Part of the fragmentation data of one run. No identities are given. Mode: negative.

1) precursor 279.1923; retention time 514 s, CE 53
77.899	19
91.994	44
121.058	18
130.088	100
134.169	21
166.071	21

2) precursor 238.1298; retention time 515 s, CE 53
89.025	100
91.992	56
94.906	20
106.053	24
147.058	23

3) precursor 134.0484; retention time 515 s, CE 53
54.365	22
75.674	28
92.026	31
107.038	42
124.385	34
128.626	33
134.049	100

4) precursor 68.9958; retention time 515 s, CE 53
50.010	85
63.907	100

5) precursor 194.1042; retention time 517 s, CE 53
58.029	52
65.935	58
76.977	56
91.991	100

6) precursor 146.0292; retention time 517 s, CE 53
83.870	50
91.990	100
91.994	54
112.106	46

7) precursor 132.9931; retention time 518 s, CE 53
68.996	92
71.014	100
72.994	28
115.005	67

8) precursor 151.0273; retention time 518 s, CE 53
91.989	100
91.994	65
136.074	53
151.027	89

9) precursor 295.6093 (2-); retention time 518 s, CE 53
53.382	11
61.998	15
79.958	80
80.620	11
80.966	10
87.070	10
87.379	11
91.991	39
96.961	100
102.943	12
131.249	10
242.228	11
308.754	12
348.681	13

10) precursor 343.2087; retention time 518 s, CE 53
91.990	100
126.089	79
150.987	75
332.911	85

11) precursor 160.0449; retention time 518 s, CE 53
54.544	47
61.497	44
67.245	47
75.203	56
91.992	100
117.098	54
118.083	56
144.691	58
147.284	59

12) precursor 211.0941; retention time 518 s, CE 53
61.988	100
77.972	10
91.992	19
105.860	11

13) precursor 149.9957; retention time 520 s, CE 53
50.654	42
50.761	43
68.599	52
149.996	100

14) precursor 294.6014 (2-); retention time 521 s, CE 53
59.417	8
61.711	8
79.958	48
85.643	10
91.993	31
96.961	100
118.776	9
385.601	11
492.245	39
580.624	10

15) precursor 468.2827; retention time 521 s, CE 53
67.943	26
87.057	43
91.991	100
183.151	27
468.285	68

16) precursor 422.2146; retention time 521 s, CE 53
91.988	64
91.994	95
99.961	37
154.993	39
157.136	44
201.125	100
227.087	40
234.004	46
386.417	41

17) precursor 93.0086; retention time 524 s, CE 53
57.044	35
65.015	77
81.080	42
81.877	42
93.010	100

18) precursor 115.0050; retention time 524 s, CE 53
50.029	100
58.924	83
64.974	90
64.977	92
65.051	85
70.000	83
71.014	99
75.018	82
75.064	85
91.994	99
95.098	97
99.891	92
100.125	86
107.862	92

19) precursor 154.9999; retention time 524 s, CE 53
55.019	37
65.917	11
91.990	100
93.933	15
155.001	16

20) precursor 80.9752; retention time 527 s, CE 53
63.841	83
66.509	100
68.990	90

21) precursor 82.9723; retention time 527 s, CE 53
51.465	88
58.960	87
63.418	100
67.849	90

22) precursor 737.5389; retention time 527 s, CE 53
78.959	100

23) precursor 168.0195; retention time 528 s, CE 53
69.010	59
70.013	23
91.989	28
96.021	24
100.135	24
125.020	100
139.068	26

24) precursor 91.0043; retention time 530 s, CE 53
58.181	90
79.867	100
86.470	94

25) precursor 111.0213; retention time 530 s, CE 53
57.412	18
60.093	17
74.777	20
91.992	22
111.022	100

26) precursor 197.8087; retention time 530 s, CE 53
91.988	6
91.993	5
160.843	28
162.840	100
197.809	46

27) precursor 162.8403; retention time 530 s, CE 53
91.992	11
103.976	7
143.845	6
162.840	100

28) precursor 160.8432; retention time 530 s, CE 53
63.976	6
85.907	5
91.990	12
160.844	100

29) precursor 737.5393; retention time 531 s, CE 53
78.959	100

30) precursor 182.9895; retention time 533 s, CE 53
68.996	100
112.987	24

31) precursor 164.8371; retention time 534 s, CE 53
55.895	7
91.987	7
91.993	15
164.838	100

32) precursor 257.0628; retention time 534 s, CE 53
61.298	43
61.590	50
62.181	47
77.307	55
91.991	100
108.486	50
112.195	62
125.048	64
157.965	50

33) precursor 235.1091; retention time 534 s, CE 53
51.927	28
87.057	100
91.988	35
91.993	49
203.816	40
220.280	38
235.110	97

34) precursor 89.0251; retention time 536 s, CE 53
65.323	1
71.014	4
71.645	1
77.763	2
87.009	2
89.025	100

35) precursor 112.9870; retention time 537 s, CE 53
68.996	100
91.993	5

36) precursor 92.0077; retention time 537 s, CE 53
56.445	91
83.546	100
86.216	96
86.634	85

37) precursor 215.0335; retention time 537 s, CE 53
54.511	79
91.990	97
174.638	90
194.933	100
198.844	89

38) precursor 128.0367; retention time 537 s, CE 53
52.915	7
79.031	9
91.990	42
128.037	100

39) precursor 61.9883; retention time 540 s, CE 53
61.988	100

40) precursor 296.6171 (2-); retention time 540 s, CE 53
79.958	69
80.966	7
96.961	100
106.982	5
296.617	18
496.274	14
497.278	7

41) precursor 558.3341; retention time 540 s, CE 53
78.959	100
79.958	23
96.961	28
283.264	21
284.268	47
509.345	26

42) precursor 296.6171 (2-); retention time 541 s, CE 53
79.958	77
80.966	6
81.954	11
96.961	100
98.957	16
106.982	5
496.275	4
497.278	13
498.276	6

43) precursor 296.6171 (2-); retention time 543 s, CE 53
79.958	68
80.966	7
96.961	100
106.982	6
296.617	23
496.274	21

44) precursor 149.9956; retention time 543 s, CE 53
69.156	26
70.893	31
71.472	25
77.602	26
78.821	25
91.989	100
95.377	34
108.716	26
127.229	31
141.346	27
142.794	31
149.995	38

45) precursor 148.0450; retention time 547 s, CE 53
54.906	79
80.665	84
84.163	86
88.722	87
96.389	100
109.871	84

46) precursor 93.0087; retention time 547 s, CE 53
60.309	74
65.423	76
65.452	69
89.738	100
93.010	96

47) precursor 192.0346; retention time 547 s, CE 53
91.993	100
98.711	62
138.465	66
157.180	84

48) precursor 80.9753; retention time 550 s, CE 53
56.879	80
65.113	100
73.642	98

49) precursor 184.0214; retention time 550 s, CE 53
68.993	14
68.996	100
69.999	40
70.052	13
91.989	28
103.904	13
113.991	17
148.045	18

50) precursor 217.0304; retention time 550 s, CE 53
62.911	33
71.014	46
73.041	43
91.991	100
214.967	50

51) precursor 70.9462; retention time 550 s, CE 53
52.238	67
53.003	87
54.862	72
61.087	83
70.946	100

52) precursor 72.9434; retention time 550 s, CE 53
56.788	75
66.659	100

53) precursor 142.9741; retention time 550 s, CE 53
59.930	46
60.221	42
60.411	45
62.592	43
72.943	85
84.284	47
91.992	100

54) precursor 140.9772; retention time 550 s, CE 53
50.634	28
52.539	25
56.443	28
61.257	30
61.793	28
66.368	27
70.946	100
76.371	27
77.456	35
121.701	29
137.845	28

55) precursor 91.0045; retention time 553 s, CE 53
79.846	93
81.415	100

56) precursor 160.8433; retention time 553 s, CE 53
50.012	1
74.096	1
82.078	1
91.991	1
160.844	100

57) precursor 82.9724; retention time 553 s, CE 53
55.877	25
66.959	100
67.875	25
68.878	24

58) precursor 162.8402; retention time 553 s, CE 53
91.991	2
160.868	1
162.840	100

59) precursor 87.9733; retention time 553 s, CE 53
53.363	100
57.106	98
63.696	90

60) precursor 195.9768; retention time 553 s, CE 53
70.946	7
72.943	9
91.991	5
160.843	100

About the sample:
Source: Mus musculus
Acquired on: Thermo Q Exactive Orbitrap
Time: 4 h after injection
Treatment: vehicle (saline)
Material: duodenum intestinal content
Run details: chromatography: HILIC; Merck SeQuant ZIC-HILIC (150 x 2.1 mm, 5 µm); treatment group: Vehicle; sample source: Intestinal content
Dataset: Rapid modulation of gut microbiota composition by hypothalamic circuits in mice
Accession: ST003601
